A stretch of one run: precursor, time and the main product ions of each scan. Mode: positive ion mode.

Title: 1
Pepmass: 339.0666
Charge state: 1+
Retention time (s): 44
   Ion m/z     height
   62.9822         22
  104.9925         15
  137.0187         49
  149.0122          5
  158.9667        100
  161.0184          5
  167.0302          8
  175.0345         35
  201.0349          5
  203.0299         11
  205.0086         76
  219.0246         16
  227.0128          8
  245.0235          5
  255.0454         10
  259.0388          5
  273.0555          7
  291.0684          5
  292.0782         15
  293.0611          6
  319.0604         18
  339.0674         64
$$$$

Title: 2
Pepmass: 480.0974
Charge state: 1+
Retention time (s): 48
   Ion m/z     height
  131.0015         40
  149.0126         75
  180.9925         19
  183.0074         15
  189.9967         15
  191.0228         32
  195.0069         18
  204.0127         87
  215.0226         18
  216.0123         18
  232.0260         23
  233.0340         19
  243.0189         42
  251.0333         18
  252.0038         40
  253.0306         26
  261.0305         18
  266.0205         59
  275.0263         39
  277.0587         40
  289.0589         55
  333.0494        100
$$$$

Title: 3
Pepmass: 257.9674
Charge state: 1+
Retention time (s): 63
   Ion m/z     height
   56.9653          2
   58.0657          5
   70.0653          1
   72.0807          1
   81.0698          1
   84.9599          6
   89.0594          1
   96.0809          2
  123.1171          2
  158.0813          9
  176.9378          1
  204.9337          2
  212.0232          1
  216.9501          3
  230.0339          2
  230.9301          5
  234.9518        100
  235.9513          5
  240.0182         13
  248.9404         11
  252.9628          6
  257.9681         11
$$$$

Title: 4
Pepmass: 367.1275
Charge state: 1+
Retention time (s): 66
   Ion m/z     height
  119.0015          1
  145.0173          2
  163.0278          6
  189.0431          5
  207.0540         13
  233.0698         19
  234.0732          1
  240.0178          3
  251.0801         10
  258.0287          3
  259.0854          2
  277.0956         24
  278.0985          1
  321.1220        100
  322.1255          6
$$$$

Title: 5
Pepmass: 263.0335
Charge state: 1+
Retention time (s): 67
   Ion m/z     height
   56.9652          3
   84.9599          3
   86.0965          2
   87.0442          6
  139.0518          3
  196.0283          2
  202.0861          1
  212.0231         10
  214.0389          7
  221.0144          2
  222.0067          5
  230.0339         23
  232.0496         10
  235.0859          2
  239.0263          4
  240.0180        100
  241.0221          3
  244.9357          5
  248.0452          2
  250.0601          1
  258.0285         74
  259.0319          3
$$$$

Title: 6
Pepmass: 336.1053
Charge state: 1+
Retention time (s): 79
   Ion m/z     height
   56.9652         14
  119.0019         11
  133.0171         21
  163.0281         35
  164.0708         34
  177.0435         36
  182.0812         33
  189.0437         20
  203.0593         13
  207.0545         40
  221.0700         23
  233.0700        100
  234.0735         21
  247.0854         18
  251.0801         63
  252.0841         11
  265.0956         12
  277.0953         29
  290.8968         43
  294.9182         15
  308.9067         32
  336.1078         61
$$$$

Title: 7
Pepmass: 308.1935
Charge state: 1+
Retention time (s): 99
   Ion m/z     height
   56.9653          1
   81.0701          1
   84.9597          1
   95.0855          1
  149.0124          1
  162.0117          2
  178.0532          1
  190.0069          2
  199.0276          1
  233.0130         14
  247.0252          1
  260.9191          1
  261.0075         16
  262.0157          1
  262.1912          1
  264.9864          1
  269.9228          1
  280.0110          1
  308.1939        100
$$$$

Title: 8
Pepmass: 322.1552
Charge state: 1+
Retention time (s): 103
   Ion m/z     height
   56.9654          1
   84.9599          2
  124.0752          1
  131.0018          1
  149.0124          2
  164.0703          4
  171.1374          3
  182.0812          3
  207.0549          1
  232.9288          1
  233.0687          1
  239.0260          2
  252.9120          3
  277.0948          6
  280.9045          1
  299.0912          1
  303.1410        100
  304.1443         31
  305.1483          1
  322.1549         16
$$$$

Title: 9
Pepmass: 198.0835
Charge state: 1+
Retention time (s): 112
   Ion m/z     height
   56.9653          7
   70.0655          3
   72.0811          3
   84.9599         21
   97.0649          4
   98.0965          9
  102.9704          4
  125.0026          5
  132.0439          5
  152.1071          4
  154.0571         12
  156.9742          8
  158.1180          4
  170.1176          4
  174.9851        100
  175.0277          5
  175.9557         12
  175.9834          3
  176.0700         19
  180.1009          7
  184.9602          6
  198.0834         66
$$$$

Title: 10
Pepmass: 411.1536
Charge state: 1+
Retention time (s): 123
   Ion m/z     height
  119.0018          1
  145.0173          1
  163.0281          6
  181.0385          1
  189.0436          6
  207.0542         14
  233.0699         22
  251.0802         11
  259.0851          3
  277.0959         16
  278.0986          1
  303.1119          2
  321.1220         15
  322.1243          1
  352.8727          1
  354.8747          1
  365.1489        100
  366.1526          6
  370.8816          3
$$$$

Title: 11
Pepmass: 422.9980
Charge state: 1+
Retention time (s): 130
   Ion m/z     height
   69.0338          1
   81.0337          1
   85.0286          2
   97.0285          1
  109.0283          1
  127.0390          1
  145.0058          1
  163.0157          2
  185.0424          1
  203.0081          1
  205.0056          2
  221.0191         19
  222.0225          4
  222.0738          1
  223.0160         34
  224.0197          3
  238.9848          3
  239.9890          2
  240.9821         40
  241.9859          6
  242.9790         19
  422.9987        100
$$$$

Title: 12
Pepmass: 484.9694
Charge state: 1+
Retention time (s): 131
   Ion m/z     height
   98.9754         14
  110.9754          9
  116.9859          8
  128.9859         13
  143.0015         11
  144.9810         10
  146.9962          8
  158.9967         14
  161.0125          9
  162.9916          8
  173.0120          8
  177.0072          9
  182.9964         16
  201.0072         33
  219.0180        100
  220.0214         11
  237.0282         18
  238.9808         10
  290.9946         12
  292.9915         21
  311.0002          8
  328.9682         10
$$$$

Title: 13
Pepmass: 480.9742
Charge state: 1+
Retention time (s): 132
   Ion m/z     height
   98.9753         14
  110.9755          8
  128.9860         11
  143.0017         13
  144.9809          9
  146.9964          8
  158.9967         14
  161.0122          7
  162.9915          8
  173.0123          8
  177.0072         10
  182.9966         13
  201.0070         36
  218.9736         12
  219.0179        100
  236.9842         21
  237.0282         19
  254.9941          9
  272.9603         10
  290.9945         30
  309.0042         13
  326.9711         17
$$$$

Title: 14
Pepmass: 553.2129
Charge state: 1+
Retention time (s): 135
   Ion m/z     height
   81.0335          1
   85.0286          2
   87.0441          1
   89.0598          5
  111.0440          1
  133.0862          3
  163.0155          1
  287.1463          7
  305.1567         61
  306.1602          3
  347.1682          3
  375.1633          8
  389.1783          9
  417.1761          2
  419.1506          3
  461.1631          3
  479.1751          2
  493.1900          3
  494.1858          1
  507.2055         15
  508.2079          1
  553.2083        100
$$$$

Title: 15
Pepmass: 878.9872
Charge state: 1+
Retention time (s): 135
   Ion m/z     height
   98.9755         11
  143.0014         13
  158.9966         22
  182.9964         14
  201.0073         39
  218.9739         12
  219.0179        100
  236.9839         25
  237.0284         21
  255.0160          8
  272.9612         11
  273.0284         11
  290.9944         57
  292.9941          9
  296.9598          9
  309.0043         22
  326.9707         32
  328.9675         18
  436.9692          9
  470.9448         19
  472.9431         28
  480.9734          8
$$$$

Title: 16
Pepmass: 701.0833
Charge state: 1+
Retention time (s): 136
   Ion m/z     height
  146.0690          4
  170.1175          2
  221.0188          3
  223.0167          3
  226.0262          2
  240.9813          4
  242.9794          1
  301.0725        100
  302.0756         24
  303.0693         12
  304.0711          2
  421.0008          6
  421.1052          2
  422.0062          5
  422.1100          2
  422.9989         18
$$$$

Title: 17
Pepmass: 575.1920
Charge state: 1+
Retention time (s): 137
   Ion m/z     height
  137.0189          4
  151.0337          2
  158.9666          4
  195.0610          3
  221.0763          1
  239.0866         13
  265.1024          4
  279.0915          3
  287.1455          1
  297.1335          2
  297.1673          4
  301.0737          2
  305.1566         90
  306.1612          3
  325.1226          3
  327.1389        100
  328.1421          6
  347.1681         44
  348.1733          3
  397.1430          1
  411.1638          3
  575.1929         29
$$$$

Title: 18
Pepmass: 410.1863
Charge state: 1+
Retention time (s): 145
   Ion m/z     height
  163.0281          7
  189.0432          5
  193.0655          2
  205.0913          3
  207.0554          9
  223.1079          2
  233.0703         16
  234.0732          3
  251.0803          8
  251.1034          2
  269.1132          4
  277.0958          9
  278.0993          2
  321.1232          3
  351.1894          7
  365.1473          3
  410.1875        100
$$$$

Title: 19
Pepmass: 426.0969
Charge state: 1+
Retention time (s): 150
   Ion m/z     height
   70.0655          3
   95.0856          3
  122.0715          3
  124.0760          3
  238.0389         11
  251.1797          3
  256.0494          9
  269.1898          6
  313.0484          3
  325.0513          3
  331.0601         11
  341.0813          7
  343.0608         12
  357.0760          6
  359.0924          9
  361.0693          4
  367.0611          3
  385.0711         62
  386.0745          6
  403.0817        100
  404.0851          8
  421.0921          3
$$$$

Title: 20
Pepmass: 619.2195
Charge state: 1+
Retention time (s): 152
   Ion m/z     height
   89.0598          4
  133.0864          4
  137.0187          5
  151.0344          3
  158.9666          5
  195.0606          8
  221.0761          2
  239.0867         12
  243.1205          4
  265.1024          8
  283.1127         11
  287.1451          2
  309.1274          4
  349.1837         90
  350.1868          5
  369.1490          2
  371.1657        100
  372.1693          7
  391.1944         37
  392.1975          3
  455.1886          2
  619.2192         28
$$$$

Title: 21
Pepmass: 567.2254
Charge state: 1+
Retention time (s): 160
   Ion m/z     height
   89.0599          5
  107.0852          1
  109.0050          5
  133.0866          1
  133.1013          1
  142.9389          2
  149.0124          2
  153.0312          2
  287.1138          2
  375.1986          5
  393.2100         60
  394.2101          1
  435.2229          4
  439.1998          2
  463.2163          3
  477.2312         40
  478.2350          5
  505.2274          9
  507.2047          2
  527.2158          1
  549.2176          2
  567.2265        100
$$$$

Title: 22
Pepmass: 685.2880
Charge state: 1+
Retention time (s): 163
   Ion m/z     height
   89.0599          4
  133.0862          2
  249.1176          2
  349.1776          1
  375.1984          1
  419.2252         16
  422.2061          1
  437.2354         88
  438.2408          7
  479.2478          5
  481.2599          2
  507.2424          8
  521.2582          9
  549.2542          2
  551.2309          2
  593.2380          2
  625.2664          4
  639.2838         16
  640.2961          2
  685.2899        100
$$$$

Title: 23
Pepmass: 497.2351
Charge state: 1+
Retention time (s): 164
   Ion m/z     height
  163.0284          1
  189.0435          1
  193.0655          1
  207.0559          1
  233.0706          2
  249.1170          2
  251.0798          1
  277.0959          1
  321.1212          1
  437.2359          1
  438.2397          6
  439.2412          2
  485.3019          1
  497.2369        100
$$$$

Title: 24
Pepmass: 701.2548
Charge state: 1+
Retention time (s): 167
   Ion m/z     height
   87.0443          3
   89.0598          3
  119.0015          1
  133.0860          1
  163.0278         11
  164.0706          2
  181.0388          3
  182.0811          5
  189.0439          8
  207.0542         20
  233.0698         39
  251.0804         23
  259.0848          6
  277.0956         31
  303.1097          8
  321.1218          9
  345.1415          3
  365.1477          6
  409.1750         12
  453.2012        100
  454.2063          6
  701.2581          7
$$$$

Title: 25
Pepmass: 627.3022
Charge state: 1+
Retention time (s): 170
   Ion m/z     height
  124.0757          7
  136.0757          3
  164.0707         57
  165.0741          3
  182.0813        100
  183.0846          5
  245.1285          3
  287.1387         10
  305.1491         13
  323.1601          2
$$$$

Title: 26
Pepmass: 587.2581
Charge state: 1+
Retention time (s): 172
   Ion m/z     height
  119.0015          3
  145.0173          4
  163.0278         19
  189.0434         16
  207.0541         32
  228.9691          5
  233.0697         54
  246.9796          4
  251.0802         27
  259.0851          6
  277.0956         44
  303.1105          9
  321.1219         15
  347.1377          7
  365.1486          6
  391.1638          3
  453.2008          4
  497.2274          9
  541.2533        100
  542.2559         10
  563.1846          7
  564.1874          4
$$$$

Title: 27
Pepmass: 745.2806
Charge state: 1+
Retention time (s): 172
   Ion m/z     height
   87.0440          2
   89.0597          6
   95.0855          2
  119.0016          2
  145.0169          2
  163.0281         13
  189.0439         12
  207.0543         27
  233.0698         49
  251.0805         27
  259.0853          6
  271.2072          2
  277.0957         45
  303.1102         11
  321.1221         15
  347.1390          5
  365.1500          5
  409.1732          6
  453.2001         10
  497.2270        100
  498.2304          7
  745.2837          6
$$$$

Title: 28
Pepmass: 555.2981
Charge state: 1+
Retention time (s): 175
   Ion m/z     height
  437.2342          1
  438.2404          2
  439.2441          1
  495.2398          1
  496.2455          5
  497.2475          2
  523.2760          1
  555.3029        100
$$$$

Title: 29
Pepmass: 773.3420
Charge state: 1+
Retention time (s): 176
   Ion m/z     height
   89.0601          3
   91.9297          2
   95.0859          2
  133.0860          3
  302.6919          2
  305.0882          2
  313.9196          2
  379.9021          2
  507.2775         17
  525.2883        100
  526.2902          8
  567.3002          7
  609.3092         14
  681.2940          4
  727.3363         25
  773.3409         93
$$$$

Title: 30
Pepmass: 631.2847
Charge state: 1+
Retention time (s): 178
   Ion m/z     height
  119.0014          4
  145.0174          5
  163.0279         28
  181.0387          4
  189.0436         21
  207.0542         49
  233.0698         78
  251.0802         38
  259.0853          9
  277.0956         60
  293.1426          8
  303.1111         11
  321.1220         21
  347.1388          9
  365.1484         12
  391.1641          9
  409.1727          4
  435.1926          4
  497.2257          4
  541.2521          9
  585.2802        100
  586.2849         12
$$$$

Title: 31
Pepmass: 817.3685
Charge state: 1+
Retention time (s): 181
   Ion m/z     height
   89.0598          4
  133.0860          3
  261.7184          3
  551.3032         16
  569.3150        100
  570.3206          6
  618.9644          3
  653.3336         20
  764.3182          4
  771.3579         20
  817.3694         70
$$$$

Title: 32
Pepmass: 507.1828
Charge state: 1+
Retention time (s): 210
   Ion m/z     height
   56.9652          8
   81.0701          4
   89.0597          8
   95.0857          4
  107.0854          4
  109.1011          4
  121.1013          4
  136.9215          5
  154.9321         17
  172.9428         59
  188.1645          5
  190.9533         48
  195.9588         11
  213.9691          8
  363.1846         11
  381.1952          8
  425.1286          4
  443.1410         41
  444.1447          4
  461.1515        100
  462.1552          8
  484.1686          5
$$$$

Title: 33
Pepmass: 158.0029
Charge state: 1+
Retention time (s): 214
   Ion m/z     height
   78.9972         10
   97.0076         41
  106.9919         49
  125.0025        100
  148.0184          1
  158.0028          2
$$$$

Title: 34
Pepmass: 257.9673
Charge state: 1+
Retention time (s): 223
   Ion m/z     height
   56.9652          2
   67.0546          2
   79.0544          2
   81.0701          3
   95.0856          4
   97.0648          4
   99.0803          2
  109.1014          2
  113.0597          2
  119.0855          2
  147.1173          2
  161.1325          2
  175.1480          2
  193.1587         12
  194.1619          4
  221.1538          8
  222.1577          3
  234.9518        100
  235.9511          5
  239.1633          2
  252.9619          5
  257.9677         12
$$$$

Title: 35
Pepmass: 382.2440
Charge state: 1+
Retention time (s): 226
   Ion m/z     height
   67.0547          2
   81.0700          4
   89.0598          4
   93.0699          3
   95.0855          3
   97.1011          4
  107.0854          3
  109.1011          2
  124.0757          4
  125.0962          5
  133.0858          2
  133.1010          3
  145.1013          2
  185.1327          2
  201.1638          4
  215.1279        100
  216.1313          5
  236.0352         13
  237.0406          2
  259.1535          7
  303.1783          3
  347.2071         14
$$$$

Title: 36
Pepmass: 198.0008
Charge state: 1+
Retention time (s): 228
   Ion m/z     height
   56.9652          3
   57.0704          2
   67.0546          2
   69.0702          2
   81.0700          3
   86.0964          2
   95.0857          2
   97.0076          6
  106.9920         15
  109.1011          2
  125.0026         35
  137.0961          2
  143.0539          2
  152.0605          2
  156.9743          8
  158.0030         19
  161.0649          2
  174.9850        100
  175.9846          2
  176.0134         10
  179.9903          4
  198.0009         34
$$$$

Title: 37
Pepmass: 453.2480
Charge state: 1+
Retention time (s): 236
   Ion m/z     height
   81.0700          2
   89.0597          3
   93.0700          2
   95.0856          3
  107.0855          3
  109.1011          2
  121.1012          2
  133.1013          2
  145.1013          2
  147.1170          2
  165.1025          3
  214.1342          2
  215.1278          9
  225.1388          2
  256.1445          2
  271.1433          2
  286.1546         28
  287.1603          3
  328.1654         13
  329.1732        100
  330.1778         10
  453.2489         30
$$$$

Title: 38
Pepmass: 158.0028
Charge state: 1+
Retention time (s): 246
   Ion m/z     height
   78.9972          9
   97.0076         42
  106.9919         47
  125.0025        100
  148.0184          1
  158.0029          2
$$$$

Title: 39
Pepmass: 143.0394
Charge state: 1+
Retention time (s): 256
   Ion m/z     height
   56.9652          9
   61.0077          1
   70.0129         18
   78.9973          2
   79.0180        100
   84.9598         22
   88.0232         44
   97.0077          9
   97.0284          1
   98.0964          3
  102.0130          3
  102.9702          5
  120.0236         41
  120.9808          2
  138.0342          2
$$$$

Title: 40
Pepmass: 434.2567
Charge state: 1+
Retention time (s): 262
   Ion m/z     height
   67.0545         60
   81.0701         85
   89.0598         42
   93.0700         67
   95.0491         50
   95.0856         85
  105.0700         54
  107.0855         76
  109.1012        100
  117.0700         81
  119.0857         63
  121.1011         62
  123.0553         53
  131.0855         52
  133.1011         72
  145.1011         51
  147.1170         44
  159.1170         83
  175.1117         50
  244.1365         48
  309.1222         91
  416.2462         86
$$$$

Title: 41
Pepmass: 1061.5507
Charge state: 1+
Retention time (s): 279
   Ion m/z     height
   79.0544          5
   81.0336          8
   83.0493          4
   91.0542          4
   95.0493          4
  131.0854          3
  299.1374          9
  301.1556          6
  333.1836          9
  346.1915         17
  348.2073         33
  349.2104          4
  392.1965         13
  405.2052          8
  406.2127         20
  421.2368         17
  447.2156          5
  464.2182        100
  465.2249         45
  466.2325         10
  589.3024         84
  590.3045         13
$$$$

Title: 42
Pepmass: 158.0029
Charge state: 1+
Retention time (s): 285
   Ion m/z     height
   78.9972          8
   97.0076         42
  102.0913          3
  106.9919         44
  112.1120          2
  125.0025        100
  130.0079          1
  148.0185          2
  158.0030          2
$$$$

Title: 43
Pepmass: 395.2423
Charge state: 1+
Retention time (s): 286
   Ion m/z     height
   67.0546         15
   81.0699         33
   93.0699         20
   95.0854         29
  105.0698         15
  107.0854         19
  109.1012         19
  119.0855         23
  121.1010         18
  133.1011         21
  145.1010         19
  147.1169         16
  159.1168         15
  227.1642         17
  313.2154         24
  323.2003         19
  331.2268         16
  335.1463         20
  341.2110         69
  359.2218         80
  377.2322         22
  395.2397        100
$$$$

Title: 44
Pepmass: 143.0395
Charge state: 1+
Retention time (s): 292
   Ion m/z     height
   56.9652          9
   61.0076          1
   70.0128         18
   78.9973          1
   79.0180        100
   84.9598         11
   85.0180          1
   88.0232         43
   91.0277          1
   97.0076          5
   97.0283          1
   98.0963          2
  102.0130          2
  102.9702          2
  120.0236         24
  138.0340          2
$$$$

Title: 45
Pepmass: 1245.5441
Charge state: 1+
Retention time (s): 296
   Ion m/z     height
  164.0705          1
  343.1655        100
  344.1693         23
  345.1727          3
  405.0779          2
  407.0742          1
  466.2338          4
  467.2400          3
  528.1485          2
  529.1485          1
  530.1458          3
  591.3179         21
  592.3214          8
  593.3288          2
$$$$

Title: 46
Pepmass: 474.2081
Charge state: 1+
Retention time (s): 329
   Ion m/z     height
  351.1276          4
  369.1391          3
  387.1512         24
  388.1549          2
  405.1619        100
  406.1651          7
  410.1669          5
  423.1724          9
  427.2165          2
  428.1770         13
  429.1798          1
  445.2264          4
  446.2327          2
$$$$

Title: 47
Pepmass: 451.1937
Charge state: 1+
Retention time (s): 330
   Ion m/z     height
   69.0702          3
   79.0545          3
   81.0701          7
   93.0699          3
   95.0856          5
   99.0804          4
  105.0698          2
  107.0854          4
  109.1013          3
  119.0856          3
  121.1013          3
  133.1013          3
  135.1165          2
  149.1322          3
  351.1282          4
  387.1513         21
  405.1620        100
  406.1656          8
  410.1674          4
  423.1732         12
  428.1802         13
  446.1909          5
$$$$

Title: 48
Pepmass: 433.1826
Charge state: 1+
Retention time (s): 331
   Ion m/z     height
   76.0386          2
   81.0691          3
   93.0688          2
   95.0844          2
  107.0855          2
  119.0856          5
  135.0804          2
  149.1326          2
  165.0912         17
  277.0051          2
  351.1285          5
  369.1397          3
  378.1468          5
  387.1515         47
  387.6533          7
  388.1540          4
  405.1621        100
  406.1653          8
  407.1813          2
  410.1677          2
  423.1724          8
  428.1779          4
$$$$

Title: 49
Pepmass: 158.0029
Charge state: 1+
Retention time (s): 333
   Ion m/z     height
   78.9972          8
   86.0965          1
   97.0076         43
  102.0913          2
  106.9920         44
  112.0758          2
  112.1120          4
  125.0026        100
  130.0080          2
  148.0187          2
  158.0031          2
$$$$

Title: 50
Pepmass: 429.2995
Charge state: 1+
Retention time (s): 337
   Ion m/z     height
   81.0700         78
   83.0856         27
   93.0700         38
   95.0855         89
  105.0699         40
  107.0856         47
  109.1012         60
  119.0857         29
  121.1012         48
  123.1168         31
  133.1011         39
  135.1168         64
  147.1169         56
  149.1326         46
  161.1326         53
  175.1482         35
  185.1547         26
  189.1640         37
  201.1637         30
  215.1795         51
  385.3101         28
  429.3039        100
$$$$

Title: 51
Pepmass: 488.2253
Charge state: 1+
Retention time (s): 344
   Ion m/z     height
  231.1745          2
  291.1948          1
  365.1432          6
  383.1560          6
  401.1670         47
  402.1697          4
  419.1776        100
  420.1807          8
  424.1826          5
  437.1881          9
  442.1934         11
$$$$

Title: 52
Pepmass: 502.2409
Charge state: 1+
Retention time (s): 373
   Ion m/z     height
   89.0597          3
   95.0857          1
  133.0860          1
  133.1011          1
  147.1168          1
  203.1796          1
  379.1597          8
  397.1718         11
  415.1830         88
  416.1863          8
  420.1871          1
  433.1936        100
  434.1967          8
  438.1986          5
  451.2041          9
  456.2095          8
$$$$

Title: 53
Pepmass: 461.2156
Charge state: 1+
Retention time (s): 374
   Ion m/z     height
   81.0688          2
   89.0584          1
   95.0842          2
  107.0840          2
  109.0996          2
  121.0995          2
  165.0914         11
  203.1799          2
  205.1952          2
  379.1600         10
  397.1720         17
  397.6742          2
  406.1782         11
  406.6789          4
  415.1831        100
  415.6845          3
  416.1862         10
  433.1937         72
  434.1967          7
  438.1987          3
  451.2039          6
  456.2095          2
$$$$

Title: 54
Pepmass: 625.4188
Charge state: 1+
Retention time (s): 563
   Ion m/z     height
   59.0497         20
  128.0848          5
  267.1327         20
  323.1960         12
  625.4196        100
$$$$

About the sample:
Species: Homo sapiens
Instrument: Q Exactive
Study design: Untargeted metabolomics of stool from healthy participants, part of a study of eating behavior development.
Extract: ethanol-water (9:1)
Material: stool
Method: C18 RP-UHPLC, Q Exactive, positive mode
Clinical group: healthy
Dataset: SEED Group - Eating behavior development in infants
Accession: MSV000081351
